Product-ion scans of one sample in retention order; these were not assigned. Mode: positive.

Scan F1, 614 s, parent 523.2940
Very strong [over 50%] at m/z 299.2150	467.2040	483.1875.
Strong [15 to 50%] at m/z 117.0890	133.0819	155.1085	227.0005	237.0904	363.1702	483.1696.

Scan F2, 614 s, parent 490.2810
Very strong [over 50%] at m/z 367.1358	429.3900	490.2811.
Strong [15 to 50%] at m/z 153.1241	267.1663	326.9146	367.1455	406.2117	440.2417	450.2720.

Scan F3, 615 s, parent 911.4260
Very strong [over 50%] at m/z 467.1982	467.2150.
Strong [15 to 50%] at m/z 468.2037.
Medium [4 to 15%] at m/z 447.0085	468.2180	471.0700	509.7862	554.3311	802.9105	871.2269.

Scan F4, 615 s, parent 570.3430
Very strong [over 50%] at m/z 371.0475.
Strong [15 to 50%] at m/z 127.0731	133.0842	166.0990	187.1133	327.1923	371.1699	470.0588	489.1683	497.8213.

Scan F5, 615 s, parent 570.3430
Very strong [over 50%] at m/z 117.0919	144.0788	177.1117	507.3408.
Strong [15 to 50%] at m/z 239.1534	327.0628	373.2214	401.2330	410.2175	488.0850.

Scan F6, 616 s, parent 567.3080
Very strong [over 50%] at m/z 133.0855	218.1179	251.2122	467.2321	504.0958	526.3071.
Strong [15 to 50%] at m/z 331.2177	399.1299	467.2011	548.6732.

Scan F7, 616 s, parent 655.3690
Very strong [over 50%] at m/z 309.1850	556.6801	635.1152.
Strong [15 to 50%] at m/z 223.0696	259.1673	282.2931	371.1649	546.8134	607.3110	637.4207.

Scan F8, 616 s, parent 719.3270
Very strong [over 50%] at m/z 371.1627.
Medium [4 to 15%] at m/z 117.0888	301.0871	372.1639	417.2121	502.3460	548.8132	555.4096	557.3394	673.3464.

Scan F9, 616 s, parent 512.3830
Very strong [over 50%] at m/z 133.0867	177.1130	371.1577	477.3370.
Strong [15 to 50%] at m/z 89.0715	110.0608	197.1190	372.1723	464.3237	471.2509.

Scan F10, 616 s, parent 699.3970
Very strong [over 50%] at m/z 551.6582.
Strong [15 to 50%] at m/z 145.1037	173.1002	179.1123	210.0899	327.1627	350.1178	419.2346	460.0863	621.7487.

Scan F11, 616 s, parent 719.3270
Very strong [over 50%] at m/z 719.3315.
Strong [15 to 50%] at m/z 371.1647.
Medium [4 to 15%] at m/z 161.1293	325.6857.
Weak [up to 4%] at m/z 141.1650	177.1242	311.2090	372.1604	660.9920	703.4215.

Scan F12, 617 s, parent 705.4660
Very strong [over 50%] at m/z 133.0862	291.2407.
Strong [15 to 50%] at m/z 89.0602	121.0641	131.0658	147.0851	177.1165	247.2039	556.3621	705.4678.

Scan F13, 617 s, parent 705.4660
Very strong [over 50%] at m/z 89.0601	133.0836	177.1141	291.2314	705.4666.
Strong [15 to 50%] at m/z 87.0500	131.0711	247.2035	248.2128	273.2201.

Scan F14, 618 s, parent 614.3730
Very strong [over 50%] at m/z 467.2894.
Strong [15 to 50%] at m/z 135.1116	144.0746	219.1066	441.2521	441.2668	441.2851	467.3074	573.3530	605.3323.

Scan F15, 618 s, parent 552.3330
Very strong [over 50%] at m/z 249.1841	371.1640	408.1137	467.2110	506.3713.
Strong [15 to 50%] at m/z 149.0289	197.1432	377.1728	477.2939	508.7790.

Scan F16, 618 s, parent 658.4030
Very strong [over 50%] at m/z 511.3201.
Strong [15 to 50%] at m/z 485.2927.
Medium [4 to 15%] at m/z 117.0896	133.0900	141.1599	371.1617	459.3001	485.7902	512.3376	627.3571.

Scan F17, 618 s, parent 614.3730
Very strong [over 50%] at m/z 467.2952.
Strong [15 to 50%] at m/z 126.0694	371.1586	441.2651	467.3105.
Medium [4 to 15%] at m/z 133.0860	322.2466	467.2169	493.3033	574.2448.

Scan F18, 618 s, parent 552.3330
Very strong [over 50%] at m/z 552.3278.
Medium [4 to 15%] at m/z 399.7001.
Weak [up to 4%] at m/z 89.0648	277.0393	293.0466	437.2587	442.3065	478.9006	501.3179	512.2798.

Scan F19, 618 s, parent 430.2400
Very strong [over 50%] at m/z 97.1060	103.0611	249.0030	257.1467	304.8020	307.1760	343.2267	371.1645	371.1814	388.2539.

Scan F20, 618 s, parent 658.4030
Very strong [over 50%] at m/z 511.3199.
Strong [15 to 50%] at m/z 89.0621	371.1684	485.2928	485.3087	516.6118.
Medium [4 to 15%] at m/z 164.0108	410.9476	506.6602	565.3755.

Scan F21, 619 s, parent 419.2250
Very strong [over 50%] at m/z 91.0593	126.0694	155.0699	159.0878	164.1115	243.1817	245.0322	303.1599	331.2411.
Strong [15 to 50%] at m/z 146.9781.

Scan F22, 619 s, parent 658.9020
Very strong [over 50%] at m/z 511.3256.
Strong [15 to 50%] at m/z 133.0875	229.2311	485.2789	512.3277.
Medium [4 to 15%] at m/z 166.0937	188.1048	485.3027	486.2872	544.5007.

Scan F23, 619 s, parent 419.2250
Very strong [over 50%] at m/z 168.1172	243.1271	271.1488	331.2647	337.2039	382.2116	401.2663.
Strong [15 to 50%] at m/z 149.0947	331.1481	384.2067.

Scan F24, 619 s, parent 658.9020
Very strong [over 50%] at m/z 485.2912	485.7982	486.3107	511.3153.
Strong [15 to 50%] at m/z 89.0608	144.0818	188.1033	221.1660	468.7979	597.9943.

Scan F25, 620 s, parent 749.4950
Very strong [over 50%] at m/z 749.5061.
Medium [4 to 15%] at m/z 176.1019	177.1171	291.2409	395.2663	704.0097.
Weak [up to 4%] at m/z 192.0974	356.2292	363.0942	613.9977.

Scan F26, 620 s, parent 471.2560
Very strong [over 50%] at m/z 349.1645	349.1783.
Strong [15 to 50%] at m/z 390.1975.
Medium [4 to 15%] at m/z 149.0296	165.0958	281.0725	307.2211	371.1684	463.7443	471.2527.

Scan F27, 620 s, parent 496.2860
Very strong [over 50%] at m/z 87.0508	170.9969	369.2581	371.1556	383.1389	471.2014	475.8117	478.3196	478.3370	481.2727.

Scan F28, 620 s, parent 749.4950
Very strong [over 50%] at m/z 749.5032.
Medium [4 to 15%] at m/z 133.0878	171.0894	175.1012	325.2098.
Weak [up to 4%] at m/z 247.2002	335.2660	448.0143	583.2963	634.2452.

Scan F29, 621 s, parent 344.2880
Very strong [over 50%] at m/z 106.0877.
Strong [15 to 50%] at m/z 88.0755	283.2620.
Medium [4 to 15%] at m/z 70.0632	107.0870	109.1037	151.0793	263.1953	284.2785	326.3102.

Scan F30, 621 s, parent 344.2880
Very strong [over 50%] at m/z 106.0862.
Strong [15 to 50%] at m/z 88.0752	106.0910	283.2667.
Medium [4 to 15%] at m/z 88.0818	107.0954	243.1765	283.2558	286.1352	326.3151.

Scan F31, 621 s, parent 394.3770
Very strong [over 50%] at m/z 312.3278.
Strong [15 to 50%] at m/z 313.3322	313.3468.
Medium [4 to 15%] at m/z 92.0816	223.0800	295.3218	308.3539	337.2170	359.2673.
Weak [up to 4%] at m/z 146.0849.

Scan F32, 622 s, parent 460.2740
Very strong [over 50%] at m/z 89.0575	133.0890	167.0754	175.1393	197.0465	257.0540	257.2566	264.1352	337.9977	400.2648.

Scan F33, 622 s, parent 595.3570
Very strong [over 50%] at m/z 193.1277	249.0936	303.2975	444.1357	448.2412	573.6834	579.6526.
Strong [15 to 50%] at m/z 334.2510	405.2252	554.3041.

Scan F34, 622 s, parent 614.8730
Very strong [over 50%] at m/z 89.0615	442.8639	485.1722	522.4196	534.3618	614.8649.
Strong [15 to 50%] at m/z 103.0404	133.0896	437.3362	573.3056.

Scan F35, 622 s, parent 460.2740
Very strong [over 50%] at m/z 144.0873	212.2114	225.1105	265.0844	277.1038	383.2351	389.1953	395.2295	401.0823	443.3210.

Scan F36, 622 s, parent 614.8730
Very strong [over 50%] at m/z 133.0849.
Strong [15 to 50%] at m/z 144.0782	173.0509	174.0543	345.0906	363.1717	429.1388	495.2662	523.9973	598.4727.

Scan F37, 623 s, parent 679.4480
Very strong [over 50%] at m/z 131.0667	133.0817	133.0903	225.8878	233.1923	318.2619	662.4754	663.3580	668.4931	670.3432.

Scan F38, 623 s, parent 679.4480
Very strong [over 50%] at m/z 515.3757.
Strong [15 to 50%] at m/z 89.0564	95.0940	291.2407	319.2325	353.2247	371.1714	451.2204	481.3745	661.3418.

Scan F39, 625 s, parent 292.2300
Very strong [over 50%] at m/z 105.0682	177.1306	180.1427	184.1193	222.1288	234.1141	235.1667	270.7674	274.2171	276.0967.

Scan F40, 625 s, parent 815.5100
Very strong [over 50%] at m/z 815.5135.
Weak [up to 4%] at m/z 97.0294	265.1121	343.8251	490.3393	497.7433	526.8328	722.8841	746.4700	799.3459.

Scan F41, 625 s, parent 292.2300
Very strong [over 50%] at m/z 77.0396	93.0703	95.0524	137.0841	181.0999	195.1153	210.0333	249.1637	257.2368	277.1572.

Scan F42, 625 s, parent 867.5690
Very strong [over 50%] at m/z 867.5671.
Medium [4 to 15%] at m/z 355.0177	483.0866	495.7954	558.6088	589.5217	620.7901	653.0419	677.0098	805.5061.

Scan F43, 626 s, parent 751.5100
Very strong [over 50%] at m/z 751.5149.
Medium [4 to 15%] at m/z 366.1335	557.9775.
Weak [up to 4%] at m/z 293.2460	353.1844	403.2295	489.5331	656.2326	664.1733	705.2698.

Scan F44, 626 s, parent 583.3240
Very strong [over 50%] at m/z 583.3273.
Strong [15 to 50%] at m/z 303.1346	518.9348.
Medium [4 to 15%] at m/z 204.0982	301.0630	372.9789	490.9599	508.8232	565.4195	574.3427.

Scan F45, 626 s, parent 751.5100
Very strong [over 50%] at m/z 751.5164.
Weak [up to 4%] at m/z 194.8265	226.1220	325.1499	531.9457	534.8864	606.3270	626.2204	661.0570	710.3355.

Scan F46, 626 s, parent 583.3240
Very strong [over 50%] at m/z 133.0820	283.2237	307.2588	313.3240	358.7809	416.9490	454.3673	523.2771	561.3600.
Strong [15 to 50%] at m/z 111.1207.

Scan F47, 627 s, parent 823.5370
Very strong [over 50%] at m/z 823.5399.
Weak [up to 4%] at m/z 159.1223	247.1013	503.1672	505.2261	643.1104	683.3715	733.2169	795.5159	802.2806.

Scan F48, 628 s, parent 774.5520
Very strong [over 50%] at m/z 101.0604.
Strong [15 to 50%] at m/z 774.5537.
Medium [4 to 15%] at m/z 159.1033	175.1350	217.1461	275.1961	388.7988	392.2885	481.3104	757.5223.

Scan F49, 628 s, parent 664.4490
Very strong [over 50%] at m/z 217.0411	381.1462	417.5080	563.9438	647.4081.
Strong [15 to 50%] at m/z 269.0383	401.9552	446.1923	542.6454	586.3588.

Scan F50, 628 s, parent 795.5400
Very strong [over 50%] at m/z 795.5416.
Medium [4 to 15%] at m/z 776.5079.
Weak [up to 4%] at m/z 367.2887	492.4895	588.0560	678.8458	687.0892	719.6515	745.4374	760.4832.

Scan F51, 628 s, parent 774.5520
Very strong [over 50%] at m/z 101.0611.
Strong [15 to 50%] at m/z 159.1039	217.1421	774.5535.
Medium [4 to 15%] at m/z 218.1502	318.1819	360.8638	391.2802	613.3694	646.9996.

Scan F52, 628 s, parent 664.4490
Very strong [over 50%] at m/z 105.0680	112.1183	367.2012	508.0501	522.0220	580.1453	592.3073	605.4448	629.5467	647.3784.

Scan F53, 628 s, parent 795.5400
Very strong [over 50%] at m/z 795.5381.
Medium [4 to 15%] at m/z 307.1739	353.2319	759.4733.
Weak [up to 4%] at m/z 385.1817	390.2780	678.8931	685.7703	713.3109	786.4171.

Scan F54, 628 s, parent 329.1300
Very strong [over 50%] at m/z 111.0071	129.0182.
Strong [15 to 50%] at m/z 105.0701	139.0029	149.0605	177.0601	188.1876	289.1523	301.1349	321.9273.

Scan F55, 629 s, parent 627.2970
Very strong [over 50%] at m/z 100.1084	326.1358	371.2283	373.2469	395.1944	415.2685	421.2525	458.2776	480.3000	528.7780.

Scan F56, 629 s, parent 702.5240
Very strong [over 50%] at m/z 425.2136	685.5199.
Strong [15 to 50%] at m/z 133.0882	133.0941	365.1913	393.8227	425.2385	426.2218	702.5338.
Medium [4 to 15%] at m/z 301.0824.

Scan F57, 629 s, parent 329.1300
Very strong [over 50%] at m/z 129.0221	133.1051	193.0552	213.0782.
Strong [15 to 50%] at m/z 116.9391	138.9991	139.0125	202.1687	261.1012	283.1126.

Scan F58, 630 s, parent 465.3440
Very strong [over 50%] at m/z 425.2159.
Strong [15 to 50%] at m/z 365.1955	385.1782.
Medium [4 to 15%] at m/z 89.0600	89.0687	189.0923	403.3599	425.1549	426.2235	465.3453.

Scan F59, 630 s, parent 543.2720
Very strong [over 50%] at m/z 158.0687	183.1391	189.0509	308.2247	380.1657	443.8006	461.1596	461.2712	463.2400	491.2899.

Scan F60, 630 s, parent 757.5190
Very strong [over 50%] at m/z 101.0593.
Strong [15 to 50%] at m/z 101.0656	159.1050	628.0291.
Medium [4 to 15%] at m/z 117.0866	517.8168	525.7521	621.2239	672.3026	721.4905.

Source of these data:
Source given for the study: cover crops
Preparation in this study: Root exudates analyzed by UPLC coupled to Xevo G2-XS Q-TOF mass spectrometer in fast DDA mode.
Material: root exudate
Project: CoverCrop RootExudates LCMS/MS DDA
Keywords: cover crops
